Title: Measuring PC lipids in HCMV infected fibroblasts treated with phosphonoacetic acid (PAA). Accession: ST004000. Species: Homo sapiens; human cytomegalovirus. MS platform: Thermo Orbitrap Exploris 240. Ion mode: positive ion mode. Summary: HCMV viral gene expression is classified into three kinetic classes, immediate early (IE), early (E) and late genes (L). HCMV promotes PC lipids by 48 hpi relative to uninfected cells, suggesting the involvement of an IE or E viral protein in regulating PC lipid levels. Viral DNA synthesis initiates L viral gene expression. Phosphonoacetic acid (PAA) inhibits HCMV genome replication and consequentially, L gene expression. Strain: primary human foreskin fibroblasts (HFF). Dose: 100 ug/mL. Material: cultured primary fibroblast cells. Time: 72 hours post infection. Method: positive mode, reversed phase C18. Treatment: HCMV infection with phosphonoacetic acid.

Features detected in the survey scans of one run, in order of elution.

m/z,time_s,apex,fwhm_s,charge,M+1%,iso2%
230.2114,813,7.0e4,7,-,-,-
1043.9771,814,3.5e5,5,-,-,-
991.8660,814,1.5e5,6,1,55,-
802.7433,814,3.6e5,5,-,-,-
790.5585,814,8.6e4,14,-,-,-
561.4340,814,7.1e4,8,-,-,-
844.7908,815,1.2e5,6,1,54,-
948.8955,815,1.2e5,4,1,94,-
660.6141,815,1.1e5,63,-,-,-
886.8377,815,9.5e4,5,-,-,-
699.2556,815,9.3e4,54,-,-,-
687.2007,815,8.9e4,6,-,-,-
211.1936,815,8.5e4,18,-,-,-
892.8687,816,1.2e5,8,1,82,-
623.5760,816,7.6e4,7,-,-,-
964.9057,817,1.8e5,7,1,69,-
976.9622,817,7.4e4,4,-,-,-
922.8579,818,4.6e5,6,1,61,22
1012.9262,818,2.5e5,12,1,88,50
1054.9728,818,1.1e5,11,-,-,-
517.4464,818,8.6e4,46,-,-,-
1006.9510,819,1.5e5,4,-,-,-
1060.0074,819,1.1e5,8,-,-,-
978.9212,819,1.1e5,4,-,-,-
974.9112,820,2.4e5,6,1,73,-
918.8849,820,1.4e5,8,-,-,-
893.6578,820,1.2e5,6,-,-,-
311.2345,820,1.1e5,61,-,-,-
419.3156,820,1.0e5,55,-,-,-
240.2322,820,9.6e4,22,-,-,-
498.2433,820,7.9e4,8,-,-,-
210.1853,820,7.7e4,16,-,-,-
386.3784,820,7.5e4,5,-,-,-
948.8722,821,7.4e5,5,1,64,22
1487.4209,821,6.2e5,4,1,147,87
773.6573,821,4.8e5,6,1,53,-
1493.3812,821,3.2e5,4,-,-,-
1147.9598,821,3.2e5,4,1,88,-
649.5913,821,1.8e5,6,-,-,-
1143.0041,821,1.3e5,4,-,-,-
1097.0207,821,1.3e5,10,1,84,-
991.9244,821,1.2e5,5,-,-,-
306.2904,821,9.7e4,6,-,-,-
564.4258,821,8.7e4,57,-,-,-
707.4909,821,7.9e4,22,-,-,-
828.7591,822,3.9e5,5,1,57,-
472.4358,822,1.8e5,23,-,-,-
1033.9720,822,1.4e5,3,-,-,-
1004.9382,822,7.9e4,4,-,-,-
545.4391,823,9.9e4,47,-,-,-
695.7212,823,9.8e4,8,-,-,-
835.2393,823,9.5e4,27,-,-,-
324.2468,823,7.4e4,15,-,-,-
471.2248,823,7.2e4,6,-,-,-
1000.9271,824,1.3e5,9,-,-,-
1085.0211,824,8.7e4,5,-,-,-
800.5948,824,6.9e4,16,-,-,-
835.8096,825,4.1e5,6,-,-,-
936.8951,825,3.2e5,8,1,86,-
978.9427,825,1.2e5,4,-,-,-
726.5021,825,8.9e4,37,-,-,-
558.4517,825,8.8e4,26,-,-,-
591.4807,825,7.2e4,12,-,-,-
862.8369,826,7.5e5,6,1,65,25
783.6988,826,4.9e5,7,1,49,27
834.8057,826,4.6e5,7,-,-,-
848.8218,826,3.1e5,8,1,80,-
805.7541,826,2.2e5,6,1,44,-
1020.9864,826,2.2e5,9,1,61,-
799.6727,826,1.2e5,5,-,-,-
753.5684,826,8.6e4,21,-,-,-
993.9621,826,8.0e4,4,-,-,-
821.1903,826,7.8e4,25,-,-,-
1018.9740,827,3.7e5,7,1,87,-
298.2111,827,6.9e4,8,-,-,-
872.6503,827,6.7e4,7,-,-,-
682.4861,827,6.7e4,6,-,-,-
1047.0040,828,6.9e5,9,1,88,30
1004.9579,828,5.8e5,7,1,74,39
1032.9866,828,5.4e5,9,1,60,24
967.8667,828,1.9e5,5,1,57,-
294.9387,828,1.8e5,67,-,-,-
624.2360,828,1.2e5,67,-,-,-
854.7753,829,2.4e5,7,1,69,-
906.2591,829,8.4e4,45,-,-,-
907.2601,829,8.4e4,15,-,-,-
221.1172,830,1.0e5,73,-,-,-
760.5841,830,8.2e4,23,-,-,-
213.2043,830,7.9e4,12,-,-,-
1039.9449,830,7.5e4,12,-,-,-
1044.9895,831,6.8e5,7,1,62,-
993.8815,831,2.1e5,8,1,94,-
577.4208,831,1.0e5,51,-,-,-
306.2902,831,7.7e4,13,-,-,-
1009.8564,832,1.1e5,8,-,-,-
614.4833,832,8.9e4,17,-,-,-
558.4515,832,6.9e4,10,-,-,-
804.7591,834,3.0e5,6,-,-,-
808.7901,834,2.1e5,6,-,-,-
850.8369,834,2.1e5,9,1,69,-
771.6991,834,1.3e5,6,-,-,-
624.8463,834,1.1e5,23,-,-,-
467.4934,834,9.3e4,131,-,-,-
847.8091,834,8.8e4,5,-,-,-
1099.0362,835,5.8e5,6,1,80,30
766.7433,835,4.8e5,5,1,43,17
1056.9888,835,4.4e5,6,1,80,-
1071.0047,835,3.5e5,6,1,55,-
1085.0212,835,2.4e5,7,1,103,-
1019.8984,835,1.6e5,6,1,55,-
556.2548,835,9.0e4,17,-,-,-
295.1902,835,7.3e4,13,-,-,-
726.5019,835,7.0e4,10,-,-,-
793.7594,835,6.5e4,7,-,-,-
453.4778,836,7.7e4,26,-,-,-
497.3812,836,6.9e4,6,-,-,-
318.2443,837,9.3e4,18,-,-,-
778.5538,837,8.3e4,20,-,-,-
687.2015,837,7.8e4,20,-,-,-
738.5497,837,6.3e4,13,-,-,-
515.8912,838,1.0e5,15,-,-,-
496.4197,838,8.5e4,40,-,-,-
236.1727,838,6.9e4,13,-,-,-
520.4357,838,6.9e4,17,-,-,-
530.4200,838,6.8e4,20,-,-,-
209.0809,838,6.5e4,13,-,-,-
977.9294,839,1.2e5,6,-,-,-
719.4363,839,6.9e4,12,-,-,-
830.7749,840,2.0e5,6,1,82,-
1004.9941,840,1.2e5,4,-,-,-
976.9265,840,1.2e5,6,-,-,-
924.8738,840,9.7e4,4,-,-,-
872.8207,840,7.5e4,6,-,-,-
920.9011,841,1.5e5,6,1,65,-
1040.9579,841,1.2e5,11,1,94,-
230.2115,841,8.5e4,40,-,-,-
562.2820,841,8.4e4,9,-,-,-
626.2820,841,8.2e4,23,-,-,-
946.9155,841,1.9e5,8,1,67,-
950.8894,841,1.8e5,5,1,66,-
1002.9413,841,1.8e5,8,1,75,39
468.0051,841,7.7e4,22,-,-,-
444.4046,842,6.7e4,9,-,-,-
506.3838,843,6.7e5,724,-,-,-
248.0255,843,9.0e4,70,-,-,-
591.4363,843,9.0e4,18,-,-,-
217.1070,843,6.7e4,24,-,-,-
796.7901,844,5.2e5,5,1,54,-
759.6990,844,2.9e5,6,1,58,-
810.8059,844,2.4e5,6,1,74,-
379.9163,844,1.2e5,38,-,-,-
775.6735,844,9.2e4,4,-,-,-
324.2467,844,8.8e4,60,-,-,-
754.7432,845,3.8e5,5,1,62,-
1518.4727,845,3.7e5,4,-,-,-
1517.4687,845,2.3e5,4,-,-,-
890.8905,845,1.4e5,9,-,-,-
574.4462,845,9.6e4,11,-,-,-
680.7027,845,9.3e4,116,-,-,-
266.2228,845,9.1e4,8,-,-,-
1029.9594,845,6.6e4,6,-,-,-
1543.4838,846,7.2e5,4,1,121,85
807.7707,846,5.3e5,6,1,58,-
801.6883,846,4.5e5,5,1,59,-
856.7909,846,4.1e5,5,1,84,-
1175.9912,846,3.0e5,5,1,84,-
1548.4416,846,2.0e5,4,-,-,-
1171.0351,846,1.8e5,5,1,53,-
467.3819,846,1.5e5,10,-,-,-
300.0720,846,1.0e5,12,-,-,-
964.9269,847,5.7e5,5,1,67,23
1049.0182,847,3.5e5,7,1,55,29
1006.9735,847,2.3e5,5,1,53,-
1020.9906,847,1.2e5,5,-,-,-
431.2378,847,1.2e5,13,-,-,-
640.6620,847,1.0e5,14,-,-,-
258.2700,847,8.9e4,7,-,-,-
394.3464,847,8.3e4,11,-,-,-
668.6930,847,6.9e4,8,-,-,-
687.2020,848,9.3e4,5,-,-,-
531.4621,848,8.6e4,40,-,-,-
386.3785,848,8.4e4,6,-,-,-
995.8975,849,1.9e5,6,1,52,-
1075.0354,850,8.2e5,8,1,63,25
1061.0191,850,5.0e5,7,1,66,29
520.4359,850,7.9e4,6,-,-,-
540.4464,850,7.2e4,6,-,-,-
1032.9891,851,5.6e5,7,1,83,-
1047.0047,851,3.9e5,9,1,66,-
806.7749,851,3.5e5,7,-,-,-
890.8661,851,1.4e5,5,-,-,-
811.7298,851,1.3e5,4,-,-,-
862.8367,851,1.0e5,4,-,-,-
512.4153,851,7.7e4,16,-,-,-
530.4203,851,7.6e4,20,-,-,-
1073.0208,852,3.5e5,7,1,87,-
848.8221,852,2.1e5,9,1,39,-
882.8065,852,2.0e5,7,1,68,-
726.5022,852,8.7e4,14,-,-,-
738.5496,852,8.4e4,27,-,-,-
444.4047,852,7.3e4,48,-,-,-
1059.0048,853,5.1e5,6,1,70,-
1101.0515,853,5.0e5,8,1,92,44
1021.9134,853,1.4e5,7,1,93,-
422.3265,853,1.2e5,9,-,-,-
577.4209,853,9.8e4,16,-,-,-
612.1814,853,7.1e4,7,-,-,-
924.8522,853,6.5e4,4,-,-,-
207.1856,853,6.5e4,11,-,-,-
582.8621,853,6.4e4,7,-,-,-
1087.0355,854,3.6e5,8,1,67,29
871.6477,854,1.7e5,19,-,-,-
820.5208,854,1.5e5,35,-,-,-
443.2194,854,1.3e5,16,-,-,-
707.4917,854,1.2e5,17,-,-,-
862.6464,854,1.1e5,13,-,-,-
835.2393,854,9.4e4,30,-,-,-
556.4417,854,9.2e4,7,-,-,-
575.1747,854,7.2e4,14,-,-,-
311.2345,855,1.1e5,8,-,-,-
213.2042,855,6.9e4,6,-,-,-
1042.9737,856,4.1e5,7,1,70,30
1127.0680,856,2.1e5,7,1,63,-
1085.0215,856,1.5e5,8,1,82,-
1099.0361,856,1.1e5,8,-,-,-
1315.8576,856,7.5e4,6,-,-,-
221.1172,856,7.3e4,15,-,-,-
799.7299,857,9.5e4,8,-,-,-
832.7910,858,1.8e5,5,1,41,-
852.8518,858,6.1e4,4,-,-,-
794.7749,859,2.4e5,5,1,70,-
878.8690,859,9.1e4,7,-,-,-
1004.9582,860,1.5e5,6,-,-,-
236.1725,860,7.9e4,30,-,-,-
1068.9892,860,7.6e4,8,-,-,-
251.1641,860,6.6e4,30,-,-,-
394.3464,861,7.8e4,7,-,-,-
948.9313,862,1.4e5,5,1,44,-
815.5847,862,1.1e5,13,-,-,-
591.4361,862,7.1e4,5,-,-,-
640.6619,862,6.9e4,21,-,-,-
562.2814,863,8.3e4,11,-,-,-
685.4351,863,8.0e4,17,-,-,-
491.3930,863,6.9e4,11,-,-,-
858.8057,864,2.6e5,7,1,49,-
872.6504,864,7.8e4,12,-,-,-
311.2345,865,7.7e4,26,-,-,-
907.2604,865,7.2e4,13,-,-,-
213.2042,866,7.8e4,13,-,-,-
1324.1028,867,1.0e5,4,-,-,-
1049.0216,867,8.8e4,5,-,-,-
908.2594,867,6.5e4,10,-,-,-
1281.0520,868,4.2e5,5,1,83,31
787.7303,868,4.2e5,6,1,78,-
992.9576,868,2.6e5,7,1,100,-
1077.0496,868,1.7e5,7,1,53,-
1365.1468,868,1.6e5,4,1,92,44
1351.1297,868,1.1e5,4,1,134,-
533.4029,868,8.1e4,25,-,-,-
550.4105,868,6.1e4,13,-,-,-
866.8682,869,6.4e5,6,1,73,19
782.7748,869,5.9e5,5,1,58,22
824.8218,869,5.8e5,5,-,-,-
825.8248,869,5.1e5,5,1,29,-
838.8371,869,3.5e5,6,1,65,20
884.8214,869,1.6e5,6,1,83,-
488.8721,869,1.1e5,16,-,-,-
800.5944,869,1.0e5,13,-,-,-
624.8469,869,9.0e4,10,-,-,-
592.4573,869,8.2e4,47,-,-,-
520.4359,869,7.7e4,26,-,-,-
1036.0083,869,6.3e4,7,-,-,-
850.8371,870,6.4e5,6,1,85,-
1018.9733,870,4.5e5,7,1,90,32
813.7458,870,4.3e5,5,1,53,-
864.8527,870,3.5e5,6,1,86,-
878.8681,870,2.7e5,5,1,64,-
699.2554,870,1.0e5,72,-,-,-
836.8090,870,9.9e4,8,-,-,-
564.4257,870,9.0e4,24,-,-,-
547.4184,870,6.2e4,25,-,-,-
561.1592,870,6.1e4,15,-,-,-
892.8842,871,6.8e5,5,1,50,21
1103.0664,871,2.5e5,6,1,92,-
1061.0202,871,2.1e5,7,1,69,54
1089.0505,871,1.9e5,7,1,55,-
1075.0362,871,1.2e5,7,1,89,-
230.2115,871,7.7e4,27,-,-,-
544.1377,871,6.8e4,24,-,-,-
496.0364,871,6.8e4,8,-,-,-
1115.0668,872,1.5e5,7,-,-,-
1044.9888,873,4.1e5,7,1,86,39
1129.0815,873,2.0e5,6,1,65,-
640.2978,873,1.6e5,46,-,-,-
1087.0367,873,1.5e5,7,1,97,-
1101.0524,874,1.1e5,10,1,91,-
306.2904,874,7.1e4,38,-,-,-
574.4465,874,6.4e4,10,-,-,-
1071.0046,875,2.1e5,10,-,-,-
1116.0721,875,1.2e5,8,-,-,-
305.1571,875,6.6e4,13,-,-,-
834.8056,876,1.8e5,5,-,-,-
1114.0554,876,8.7e4,7,-,-,-
821.1904,876,6.9e4,7,-,-,-
498.2434,877,6.4e4,10,-,-,-
1072.0074,878,1.3e5,7,-,-,-
1156.1029,878,9.9e4,4,-,-,-
1113.0517,878,6.6e4,8,-,-,-
589.1910,879,6.3e4,13,-,-,-
1097.0219,880,7.4e4,6,-,-,-
207.1856,880,7.3e4,9,-,-,-
530.4198,880,7.1e4,14,-,-,-
1263.1875,881,1.6e5,7,1,96,-
860.8217,881,1.5e5,7,1,66,-
443.2195,881,9.2e4,14,-,-,-
467.3826,881,9.2e4,111,-,-,-
468.3891,881,8.3e4,26,-,-,-
700.2534,881,8.0e4,9,-,-,-
540.4467,881,6.7e4,17,-,-,-
575.1746,882,9.4e4,21,-,-,-
489.3129,882,8.9e4,32,-,-,-
822.8061,882,8.3e4,8,-,-,-
209.0808,883,6.8e4,16,-,-,-
691.4052,884,7.9e4,13,-,-,-
872.6510,884,7.3e4,16,-,-,-
425.1841,884,6.2e4,9,-,-,-
815.5859,885,6.5e4,10,-,-,-
576.4173,887,2.3e5,76,-,-,-
559.4935,887,1.3e5,37,-,-,-
778.5892,887,1.1e5,6,-,-,-
1032.9688,887,7.8e4,4,-,-,-
886.8371,887,7.7e4,5,-,-,-
778.5539,888,1.2e5,41,-,-,-
277.1797,888,1.1e5,74,-,-,-
298.2112,889,6.7e4,17,-,-,-
612.1824,889,6.3e4,33,-,-,-
1047.0047,890,1.8e5,5,1,58,-
240.2322,890,8.1e4,55,-,-,-
468.0049,892,7.8e4,18,-,-,-
394.3467,892,7.0e4,28,-,-,-
213.2042,893,7.2e4,24,-,-,-
1116.0723,893,6.5e4,6,-,-,-
369.3516,894,5.7e5,6,1,28,-
836.8216,894,4.3e5,6,1,78,-
878.8688,894,2.6e5,5,-,-,-
1073.0217,894,1.7e5,7,1,96,30
841.7776,894,1.5e5,5,-,-,-
1157.1137,894,1.2e5,5,1,60,-
906.8995,894,1.2e5,6,1,60,-
485.4676,894,7.2e4,25,-,-,-
920.9156,894,2.2e5,5,1,57,-
892.8847,894,1.3e5,5,-,-,-
304.2287,894,7.6e4,22,-,-,-
295.1904,894,6.8e4,12,-,-,-
545.4391,895,9.1e4,12,-,-,-
544.1379,895,7.9e4,18,-,-,-
431.2375,895,7.7e4,10,-,-,-
300.0721,895,7.6e4,43,-,-,-
906.2591,896,9.3e4,16,-,-,-
705.4203,896,6.9e4,19,-,-,-
779.5929,896,6.8e4,14,-,-,-
453.4778,897,1.0e5,17,-,-,-
582.8621,897,9.4e4,47,-,-,-
221.1172,897,8.3e4,59,-,-,-
556.2549,897,7.4e4,34,-,-,-
719.4362,897,7.3e4,53,-,-,-
530.4201,897,6.8e4,22,-,-,-
862.8377,898,1.3e5,7,-,-,-
447.3467,898,1.1e5,31,-,-,-
1099.0371,898,1.1e5,5,1,75,-
512.4153,898,8.2e4,29,-,-,-
691.4046,898,6.5e4,8,-,-,-
564.4257,899,1.0e5,27,-,-,-
520.4360,899,6.7e4,20,-,-,-
510.0521,902,1.6e5,19,-,-,-
610.6246,902,7.8e4,39,-,-,-
230.2114,903,7.9e4,29,-,-,-
660.6141,904,1.0e5,37,-,-,-
558.4515,904,8.9e4,70,-,-,-
210.1851,904,6.8e4,14,-,-,-
496.4199,906,7.0e4,28,-,-,-
223.1806,906,6.9e4,15,-,-,-
431.2374,906,6.5e4,21,-,-,-
544.1375,907,7.8e4,14,-,-,-
574.4463,908,7.3e4,35,-,-,-
550.4098,908,7.0e4,8,-,-,-
471.4522,908,6.1e4,9,-,-,-
1331.2496,909,4.0e5,6,1,86,53
311.2345,909,1.1e5,66,-,-,-
207.1855,909,8.2e4,12,-,-,-
651.8660,909,8.2e4,6,-,-,-
468.3890,909,8.1e4,15,-,-,-
562.4463,909,8.0e4,40,-,-,-
498.2433,909,7.6e4,23,-,-,-
266.2225,910,7.3e4,11,-,-,-
1358.2615,910,6.4e4,5,-,-,-
497.3814,911,6.8e4,49,-,-,-
1101.0516,912,7.5e4,9,-,-,-
533.4393,913,9.1e4,34,-,-,-
489.3130,913,6.9e4,15,-,-,-
